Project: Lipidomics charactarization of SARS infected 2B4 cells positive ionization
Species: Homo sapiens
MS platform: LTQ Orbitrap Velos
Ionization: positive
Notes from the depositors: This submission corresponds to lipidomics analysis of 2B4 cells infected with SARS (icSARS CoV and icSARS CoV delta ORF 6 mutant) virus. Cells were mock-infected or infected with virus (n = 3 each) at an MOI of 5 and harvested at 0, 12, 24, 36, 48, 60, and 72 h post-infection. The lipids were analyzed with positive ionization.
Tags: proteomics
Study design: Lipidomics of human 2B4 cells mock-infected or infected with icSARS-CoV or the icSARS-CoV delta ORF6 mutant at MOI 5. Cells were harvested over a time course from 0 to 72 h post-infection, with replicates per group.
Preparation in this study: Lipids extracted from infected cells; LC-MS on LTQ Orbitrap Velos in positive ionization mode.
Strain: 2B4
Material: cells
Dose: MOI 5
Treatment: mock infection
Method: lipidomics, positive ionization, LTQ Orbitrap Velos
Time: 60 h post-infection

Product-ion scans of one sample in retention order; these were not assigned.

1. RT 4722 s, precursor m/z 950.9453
303.045, 24; 438.407, 19; 551.731, 18; 579.611, 12;
583.692, 16; 605.500, 14; 621.549, 17; 631.360, 52;
677.695, 73; 679.830, 16; 681.975, 17; 690.647, 42;
691.701, 17; 695.830, 21; 819.534, 12; 821.652, 19;
845.702, 12; 865.577, 42; 912.565, 13; 933.193, 14;
933.850, 45; 950.939, 100

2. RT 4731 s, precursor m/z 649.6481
127.111, 12; 141.136, 10; 183.172, 16; 210.988, 22;
211.904, 11; 225.157, 27; 239.303, 26; 281.209, 24;
296.343, 10; 297.306, 21; 309.258, 14; 323.328, 9;
337.413, 61; 339.412, 26; 365.295, 19; 367.257, 14;
375.652, 46; 393.429, 46; 589.377, 16; 619.649, 9;
631.721, 100; 632.588, 54

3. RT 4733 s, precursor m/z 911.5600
283.078, 31; 283.918, 4; 627.545, 4; 629.738, 11;
649.690, 5; 650.649, 9; 651.615, 100; 669.669, 6;
893.861, 3

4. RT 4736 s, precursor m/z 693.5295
184.158, 61; 218.164, 15; 233.089, 19; 269.756, 50;
281.295, 18; 297.208, 15; 298.765, 25; 317.164, 23;
356.834, 29; 463.484, 27; 530.430, 18; 544.117, 23;
547.109, 18; 557.399, 17; 564.429, 27; 592.271, 31;
593.564, 13; 633.716, 16; 651.182, 16; 657.705, 24;
675.721, 100; 676.688, 44

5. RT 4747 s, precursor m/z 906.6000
287.080, 14; 454.432, 9; 465.230, 7; 577.664, 7;
579.822, 11; 596.718, 9; 603.888, 9; 605.594, 59;
607.690, 14; 623.707, 11; 625.838, 8; 633.686, 17;
635.731, 8; 646.561, 38; 770.714, 10; 782.952, 8;
821.706, 100; 822.453, 12; 831.716, 7; 847.682, 16;
888.808, 22; 889.923, 30

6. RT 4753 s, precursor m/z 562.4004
237.260, 13; 279.310, 11; 284.306, 9; 289.335, 12;
290.303, 13; 299.135, 11; 307.853, 8; 319.360, 8;
324.311, 9; 334.820, 13; 380.687, 10; 440.392, 14;
450.528, 10; 464.514, 11; 475.413, 21; 511.528, 10;
516.373, 20; 520.263, 15; 527.315, 15; 541.179, 14;
544.566, 100; 545.531, 24

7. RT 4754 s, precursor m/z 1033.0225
411.913, 28; 428.260, 26; 476.123, 18; 520.821, 14;
573.570, 23; 619.557, 13; 633.721, 11; 639.453, 26;
690.202, 9; 701.506, 16; 717.976, 12; 726.527, 25;
762.103, 13; 837.684, 9; 882.096, 33; 910.740, 10;
932.519, 62; 947.688, 100; 948.575, 86; 1005.297, 15;
1015.160, 28; 1016.567, 14

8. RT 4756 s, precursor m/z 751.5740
292.356, 16; 359.277, 18; 362.352, 19; 364.334, 71;
365.394, 65; 387.464, 48; 388.339, 22; 390.405, 72;
391.428, 100; 393.376, 32; 439.187, 16; 465.473, 14;
532.090, 14; 594.603, 16; 610.625, 28; 614.929, 20;
627.663, 62; 645.330, 23; 665.386, 18; 691.503, 34;
715.625, 19; 733.650, 91

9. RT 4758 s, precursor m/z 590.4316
255.210, 3; 265.184, 4; 307.286, 7; 353.281, 5;
367.385, 4; 371.400, 3; 373.760, 3; 403.456, 3;
464.446, 7; 483.023, 3; 500.514, 4; 502.994, 4;
516.360, 4; 520.667, 4; 525.835, 4; 527.586, 4;
530.443, 11; 554.865, 3; 555.574, 5; 572.565, 30;
573.458, 100; 581.945, 5

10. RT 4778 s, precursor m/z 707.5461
184.066, 100; 185.184, 16; 186.138, 5; 266.319, 3;
449.482, 3; 485.419, 4; 559.960, 3; 561.724, 6;
580.414, 7; 581.571, 19; 583.667, 14; 592.158, 14;
609.621, 10; 626.175, 5; 649.686, 4; 653.499, 6;
675.755, 4; 689.833, 22

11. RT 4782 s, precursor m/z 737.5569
155.122, 7; 175.104, 10; 184.002, 8; 184.980, 10;
263.213, 100; 369.448, 8; 455.380, 8; 465.352, 6;
475.387, 12; 493.442, 7; 519.357, 8; 583.693, 14;
591.614, 10; 601.523, 17; 602.423, 7; 613.776, 18;
663.667, 20; 664.871, 7; 677.818, 8; 719.015, 8;
719.783, 29; 720.663, 13

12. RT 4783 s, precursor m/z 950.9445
292.221, 14; 318.081, 20; 361.076, 22; 403.157, 18;
450.528, 17; 486.307, 15; 540.481, 20; 551.668, 22;
565.676, 22; 606.642, 12; 631.747, 24; 645.476, 21;
664.249, 20; 677.721, 33; 691.778, 24; 819.646, 20;
865.678, 100; 866.695, 17; 894.601, 13; 932.807, 29;
933.617, 30; 942.218, 32

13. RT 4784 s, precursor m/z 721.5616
129.062, 5; 184.073, 100; 185.077, 17; 196.938, 5;
231.117, 5; 329.350, 6; 343.054, 11; 439.262, 5;
481.585, 6; 492.312, 5; 517.609, 5; 556.917, 5;
599.501, 5; 653.752, 6; 673.578, 6

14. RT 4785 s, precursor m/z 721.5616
177.078, 5; 184.157, 65; 185.088, 12; 270.327, 4;
284.293, 4; 380.269, 8; 397.261, 3; 469.360, 10;
533.728, 4; 538.717, 4; 579.517, 7; 580.644, 13;
595.421, 100; 596.482, 4; 597.771, 18; 606.491, 93;
619.439, 3; 623.574, 12; 661.477, 19; 686.452, 11;
703.863, 30; 704.604, 49

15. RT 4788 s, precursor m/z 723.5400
184.178, 5; 185.020, 6; 328.322, 8; 341.205, 5;
359.306, 6; 364.336, 17; 365.358, 12; 467.512, 5;
577.663, 9; 590.732, 9; 597.467, 8; 599.571, 100;
600.462, 8; 608.612, 10; 625.760, 24; 646.077, 4;
663.482, 4; 664.672, 13; 665.638, 6; 667.360, 5;
705.762, 7; 706.621, 8

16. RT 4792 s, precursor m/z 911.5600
282.993, 28; 629.574, 13; 649.579, 5; 650.631, 11;
651.566, 100

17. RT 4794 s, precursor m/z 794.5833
184.089, 44; 195.022, 5; 437.192, 7; 457.353, 14;
459.313, 9; 495.508, 15; 507.579, 5; 509.437, 14;
521.600, 42; 522.546, 8; 523.533, 100; 535.581, 11;
537.503, 21; 549.558, 23; 550.396, 6; 551.577, 17;
577.694, 5; 653.675, 48; 735.660, 49; 776.792, 11;
777.648, 20; 794.584, 39

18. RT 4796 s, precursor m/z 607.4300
247.259, 4; 249.300, 5; 265.268, 29; 266.302, 12;
267.300, 18; 321.343, 4; 322.384, 8; 495.521, 9;
532.634, 9; 551.376, 100; 552.036, 7; 589.557, 3;
590.438, 6; 598.736, 10

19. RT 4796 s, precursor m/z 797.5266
120.966, 8; 184.073, 31; 195.003, 16; 263.886, 3;
339.289, 59; 372.967, 4; 379.277, 5; 400.185, 4;
419.295, 4; 424.519, 4; 441.239, 19; 459.246, 100;
495.260, 4; 524.476, 4; 648.277, 3; 649.691, 3;
702.437, 3; 797.530, 7

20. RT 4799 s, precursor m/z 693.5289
149.106, 18; 184.107, 100; 185.095, 25; 209.056, 42;
233.238, 30; 295.249, 37; 313.352, 20; 317.007, 39;
357.414, 34; 365.091, 21; 375.425, 18; 480.497, 55;
551.795, 27; 557.737, 30; 567.468, 32; 569.630, 15;
595.471, 16; 630.463, 16; 657.822, 25; 659.685, 21;
675.912, 86; 676.524, 66

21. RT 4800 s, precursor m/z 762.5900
184.025, 100; 185.074, 20; 186.152, 8; 378.356, 4;
491.378, 4; 505.579, 3; 506.486, 5; 577.599, 30;
621.559, 8; 639.579, 5; 719.693, 7; 720.620, 4;
744.598, 5; 745.464, 5

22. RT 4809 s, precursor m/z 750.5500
356.342, 4; 361.293, 13; 362.264, 3; 364.267, 100;
365.421, 6; 386.312, 4; 387.395, 67; 390.262, 89;
392.435, 28; 414.279, 3; 493.478, 5; 507.613, 6;
550.700, 4; 555.567, 4; 609.663, 19; 626.682, 9;
652.677, 3; 689.498, 4; 690.661, 6; 707.594, 5;
732.560, 33; 733.674, 10

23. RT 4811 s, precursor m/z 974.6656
579.440, 15; 627.640, 49; 653.646, 21; 655.716, 100;
661.903, 24; 675.650, 27; 688.462, 22; 689.758, 30;
713.621, 22; 738.460, 15; 788.539, 21; 815.614, 25;
822.531, 34; 838.777, 21; 843.706, 66; 862.036, 36;
889.503, 27; 893.289, 30; 931.908, 23; 939.035, 22;
956.910, 61; 957.940, 17

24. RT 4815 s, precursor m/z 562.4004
123.159, 11; 135.094, 12; 164.209, 10; 213.252, 11;
236.235, 13; 279.305, 27; 280.312, 24; 326.294, 19;
351.279, 13; 453.314, 11; 488.727, 14; 503.659, 13;
514.743, 11; 520.323, 13; 521.127, 12; 527.436, 53;
533.466, 13; 534.266, 11; 540.588, 12; 544.533, 100;
545.452, 36; 554.047, 21

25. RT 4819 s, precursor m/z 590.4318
133.135, 3; 189.015, 3; 221.139, 4; 221.916, 4;
266.190, 3; 283.332, 8; 292.324, 5; 308.358, 5;
324.332, 3; 342.355, 4; 361.319, 4; 447.374, 3;
449.333, 4; 530.412, 4; 548.647, 6; 554.552, 5;
570.075, 5; 572.555, 14; 573.448, 100; 581.512, 6;
590.426, 18

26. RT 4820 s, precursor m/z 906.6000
287.126, 8; 311.326, 6; 349.380, 5; 579.938, 9;
587.645, 7; 605.636, 20; 606.791, 9; 633.717, 12;
635.745, 13; 646.483, 32; 697.502, 7; 747.796, 6;
784.913, 12; 805.715, 6; 821.671, 100; 824.660, 7;
846.806, 6; 847.976, 9; 864.861, 5; 874.702, 8;
888.355, 6; 889.133, 5

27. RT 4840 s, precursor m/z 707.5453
184.118, 100; 185.101, 32; 292.309, 3; 293.245, 4;
437.380, 4; 451.540, 5; 551.800, 3; 581.413, 14;
583.686, 9; 592.658, 9; 639.958, 6; 660.742, 3;
672.649, 5; 689.606, 19

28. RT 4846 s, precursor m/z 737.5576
215.118, 7; 263.298, 100; 301.321, 7; 319.273, 12;
466.521, 8; 471.531, 8; 475.362, 11; 495.270, 12;
519.336, 6; 529.572, 9; 601.498, 13; 611.484, 9;
613.562, 11; 631.226, 11; 663.587, 20; 664.681, 6;
669.732, 9; 694.690, 8; 719.031, 6; 719.730, 16;
720.627, 25; 728.834, 7

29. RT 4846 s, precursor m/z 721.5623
101.023, 4; 184.073, 100; 185.077, 14; 262.230, 4;
270.868, 3; 291.002, 3; 300.897, 4; 312.796, 4;
340.104, 4; 342.095, 5; 416.787, 5; 440.486, 4;
469.193, 6; 479.764, 4; 578.245, 4; 591.013, 4

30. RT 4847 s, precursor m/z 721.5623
184.148, 60; 185.056, 14; 276.801, 3; 331.816, 8;
469.273, 6; 507.590, 3; 513.480, 3; 568.448, 3;
580.414, 12; 595.397, 100; 596.929, 3; 597.643, 26;
606.511, 57; 623.617, 9; 634.280, 4; 661.563, 10;
662.589, 4; 689.952, 8; 703.799, 4; 704.537, 23;
706.394, 3; 708.708, 4

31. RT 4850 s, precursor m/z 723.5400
184.179, 3; 249.231, 10; 336.252, 3; 359.260, 5;
360.427, 7; 364.385, 5; 365.357, 7; 386.383, 5;
445.068, 5; 467.343, 3; 520.761, 4; 577.630, 11;
597.631, 5; 599.576, 100; 607.667, 5; 608.572, 8;
625.785, 6; 664.635, 16; 680.635, 5; 688.615, 4;
705.641, 14; 706.731, 17

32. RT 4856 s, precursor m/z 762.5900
184.002, 100; 185.127, 21; 186.088, 13; 378.427, 3;
475.248, 4; 498.680, 3; 577.647, 32; 621.665, 9;
638.863, 4; 744.788, 12; 745.574, 5

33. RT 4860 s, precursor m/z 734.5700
184.018, 100; 327.334, 3; 699.415, 4; 716.680, 8

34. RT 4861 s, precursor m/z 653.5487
171.154, 24; 181.100, 25; 185.103, 41; 211.158, 34;
213.156, 38; 215.211, 25; 267.215, 37; 283.273, 27;
297.287, 22; 311.264, 21; 313.245, 35; 325.368, 29;
341.199, 83; 351.320, 21; 367.375, 50; 369.303, 90;
597.580, 21; 635.029, 88; 635.736, 100; 636.555, 40;
637.541, 41; 647.855, 22

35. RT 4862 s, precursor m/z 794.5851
146.979, 4; 184.073, 100; 198.974, 14; 549.494, 3;
604.436, 3

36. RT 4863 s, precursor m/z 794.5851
184.070, 67; 457.440, 10; 459.283, 13; 463.345, 11;
464.348, 11; 465.300, 11; 495.567, 23; 509.476, 13;
521.472, 40; 523.486, 100; 535.629, 37; 537.551, 29;
549.632, 58; 551.637, 10; 577.625, 12; 653.682, 91;
694.256, 9; 735.031, 12; 735.671, 37; 736.776, 9;
776.602, 18; 777.666, 37

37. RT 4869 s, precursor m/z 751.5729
266.333, 13; 267.268, 16; 277.306, 60; 283.345, 16;
357.937, 13; 361.323, 23; 364.300, 100; 365.357, 77;
387.372, 76; 388.346, 50; 390.388, 85; 391.405, 34;
392.222, 17; 474.557, 21; 479.503, 17; 610.591, 44;
627.637, 60; 628.669, 26; 663.365, 18; 666.526, 30;
708.684, 13; 733.613, 77

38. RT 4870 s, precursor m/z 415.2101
119.052, 100; 127.038, 8; 133.131, 8; 247.096, 4;
277.199, 9; 279.168, 4; 295.115, 24; 397.343, 14

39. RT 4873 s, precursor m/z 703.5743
184.004, 100; 339.304, 5; 340.399, 4; 364.274, 7;
365.337, 11; 605.556, 5; 685.701, 15; 686.651, 5;
695.253, 4

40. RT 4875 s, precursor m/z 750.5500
183.948, 3; 359.336, 7; 361.344, 19; 364.245, 100;
365.367, 11; 366.313, 4; 387.402, 36; 390.385, 48;
392.326, 31; 493.484, 7; 507.389, 4; 539.574, 4;
591.277, 9; 609.616, 9; 626.591, 9; 640.206, 5;
707.705, 9; 715.769, 5; 732.616, 37

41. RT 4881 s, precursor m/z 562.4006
149.139, 7; 179.134, 8; 238.290, 7; 250.309, 9;
255.296, 8; 266.327, 9; 280.335, 6; 306.244, 8;
325.223, 9; 388.478, 7; 396.388, 13; 422.456, 8;
429.463, 10; 456.875, 11; 475.377, 23; 503.129, 14;
505.340, 10; 509.566, 7; 520.584, 14; 532.818, 7;
544.558, 100; 545.427, 68

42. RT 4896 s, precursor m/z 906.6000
283.115, 33; 287.031, 12; 453.392, 18; 488.462, 9;
522.137, 9; 578.629, 8; 592.678, 9; 604.760, 13;
605.751, 40; 606.650, 14; 607.584, 35; 621.821, 10;
624.453, 8; 625.468, 11; 633.653, 27; 646.507, 57;
665.334, 12; 806.677, 9; 821.657, 100; 847.895, 9;
888.816, 8; 889.753, 8

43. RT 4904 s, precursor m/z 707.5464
174.090, 5; 184.110, 100; 185.007, 19; 212.251, 4;
313.250, 4; 354.363, 8; 394.474, 4; 460.078, 6;
533.435, 4; 553.607, 4; 561.612, 4; 581.554, 24;
592.662, 5; 595.793, 4; 605.840, 3; 609.635, 6;
635.933, 4; 636.776, 4; 647.602, 7; 651.875, 4;
689.675, 21; 690.558, 8

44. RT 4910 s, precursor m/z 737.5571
213.168, 6; 262.124, 6; 263.315, 100; 283.264, 5;
321.350, 8; 341.338, 6; 365.407, 11; 465.513, 6;
475.546, 17; 519.388, 11; 567.649, 8; 591.699, 18;
601.776, 16; 602.626, 7; 613.782, 8; 663.663, 20;
677.574, 5; 681.549, 10; 708.652, 7; 719.821, 26;
720.839, 15; 721.521, 7

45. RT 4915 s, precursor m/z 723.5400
249.234, 5; 309.803, 4; 347.234, 5; 360.002, 7;
362.214, 4; 364.358, 8; 365.296, 16; 467.312, 5;
495.551, 7; 502.480, 4; 587.286, 4; 597.603, 10;
599.592, 100; 603.719, 5; 608.653, 5; 625.599, 13;
645.514, 5; 664.639, 13; 687.867, 6; 688.522, 9;
705.490, 26; 706.602, 28

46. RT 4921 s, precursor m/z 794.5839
184.033, 29; 198.961, 6; 437.403, 8; 457.275, 15;
459.267, 8; 495.542, 18; 509.534, 14; 521.492, 51;
522.436, 8; 523.498, 100; 535.536, 20; 537.625, 11;
541.546, 5; 549.573, 47; 551.566, 14; 563.497, 6;
623.766, 7; 653.565, 57; 735.595, 38; 776.647, 17;
777.544, 18; 794.578, 42

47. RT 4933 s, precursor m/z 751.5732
359.295, 15; 361.421, 21; 362.398, 21; 364.273, 100;
365.312, 97; 387.327, 57; 388.347, 68; 390.326, 75;
391.381, 82; 392.396, 38; 393.381, 28; 511.513, 17;
569.586, 24; 589.447, 21; 610.715, 30; 619.685, 17;
624.715, 17; 627.674, 67; 653.694, 15; 693.591, 19;
715.765, 27; 733.710, 95

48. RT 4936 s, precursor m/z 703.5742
184.035, 100; 339.290, 4; 340.345, 3; 364.243, 9;
365.350, 12; 605.670, 3; 685.643, 18; 695.128, 4

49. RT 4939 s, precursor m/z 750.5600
184.160, 6; 266.319, 12; 318.659, 5; 361.359, 8;
364.353, 100; 365.232, 9; 366.315, 5; 387.381, 36;
390.329, 74; 391.322, 7; 392.397, 32; 507.666, 4;
510.409, 13; 519.542, 6; 522.337, 4; 553.388, 6;
609.628, 21; 626.732, 5; 692.477, 12; 694.416, 5;
707.742, 26; 732.658, 29

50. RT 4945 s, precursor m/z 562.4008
236.218, 9; 265.301, 9; 326.110, 7; 327.231, 13;
347.358, 6; 398.262, 6; 464.432, 11; 476.379, 8;
502.096, 15; 516.780, 7; 518.488, 8; 519.092, 12;
520.564, 9; 523.362, 10; 526.951, 7; 527.572, 10;
531.311, 8; 532.790, 6; 544.498, 100; 545.337, 16;
546.356, 7; 554.082, 13

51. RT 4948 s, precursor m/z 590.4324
133.087, 4; 153.149, 5; 283.218, 5; 319.361, 3;
327.371, 4; 441.434, 3; 482.453, 3; 530.100, 14;
554.606, 8; 560.843, 4; 572.378, 25; 573.498, 100;
581.344, 4

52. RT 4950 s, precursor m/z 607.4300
247.305, 9; 249.303, 5; 250.227, 5; 265.203, 23;
266.288, 23; 267.231, 20; 268.268, 7; 321.274, 7;
322.331, 11; 495.386, 13; 532.552, 9; 550.531, 4;
551.384, 100; 589.720, 12; 590.551, 3; 598.711, 9

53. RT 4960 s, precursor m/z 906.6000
255.765, 7; 286.932, 11; 567.261, 5; 571.514, 7;
591.502, 7; 604.810, 6; 605.663, 17; 606.656, 16;
607.687, 19; 626.413, 8; 640.023, 7; 646.672, 42;
655.069, 7; 687.988, 8; 739.684, 5; 754.610, 7;
820.494, 7; 821.728, 100; 822.638, 5; 847.715, 5;
871.627, 14; 890.468, 13

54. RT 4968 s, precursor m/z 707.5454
184.094, 100; 185.081, 29; 310.354, 4; 355.372, 5;
469.514, 4; 501.324, 4; 511.368, 3; 517.336, 8;
551.508, 9; 561.728, 3; 567.144, 3; 580.548, 20;
581.470, 26; 583.668, 11; 592.707, 22; 609.444, 13;
614.673, 4; 640.624, 9; 645.572, 3; 653.348, 3;
677.665, 3; 689.589, 34

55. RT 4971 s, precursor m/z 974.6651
319.131, 13; 364.210, 14; 433.430, 18; 461.467, 12;
591.446, 12; 627.570, 100; 632.729, 28; 655.708, 66;
675.757, 51; 678.611, 14; 693.631, 27; 703.825, 21;
731.863, 19; 823.815, 22; 838.904, 24; 843.636, 36;
873.301, 14; 889.701, 51; 918.524, 17; 929.762, 24;
956.960, 51; 957.962, 12

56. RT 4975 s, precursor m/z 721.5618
184.076, 73; 266.179, 4; 328.690, 6; 392.180, 4;
454.340, 4; 493.046, 6; 536.514, 4; 560.681, 7;
568.069, 4; 580.604, 5; 592.410, 4; 595.359, 99;
596.498, 9; 597.627, 26; 605.394, 7; 606.432, 100;
615.554, 9; 621.710, 8; 661.493, 8; 687.600, 5;
703.577, 20; 704.548, 14

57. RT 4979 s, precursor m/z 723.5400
297.272, 3; 360.332, 4; 364.243, 7; 365.371, 5;
447.341, 6; 467.739, 3; 495.316, 4; 522.348, 5;
531.462, 3; 535.480, 4; 564.502, 4; 575.507, 5;
596.563, 7; 597.591, 5; 599.560, 100; 600.804, 7;
625.710, 29; 664.696, 10; 705.607, 12; 706.674, 11

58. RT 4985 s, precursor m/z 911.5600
282.978, 35; 628.720, 3; 629.700, 17; 649.570, 7;
650.709, 8; 651.585, 100

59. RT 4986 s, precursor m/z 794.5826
184.067, 36; 198.973, 5; 437.254, 9; 457.315, 8;
459.339, 14; 464.421, 8; 465.397, 6; 495.547, 16;
509.531, 12; 521.477, 32; 523.488, 100; 535.598, 15;
537.565, 12; 549.598, 32; 551.590, 8; 577.539, 5;
635.562, 6; 653.646, 41; 734.783, 5; 735.596, 29;
776.697, 6; 777.672, 13

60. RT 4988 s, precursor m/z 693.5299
184.184, 74; 231.173, 38; 264.822, 28; 269.808, 100;
298.839, 37; 310.352, 33; 356.842, 48; 386.404, 30;
509.611, 44; 537.808, 60; 541.453, 41; 542.269, 30;
562.607, 53; 592.336, 37; 606.370, 40; 611.530, 36;
612.510, 28; 633.449, 58; 648.087, 68; 670.699, 40;
675.852, 77; 676.668, 83
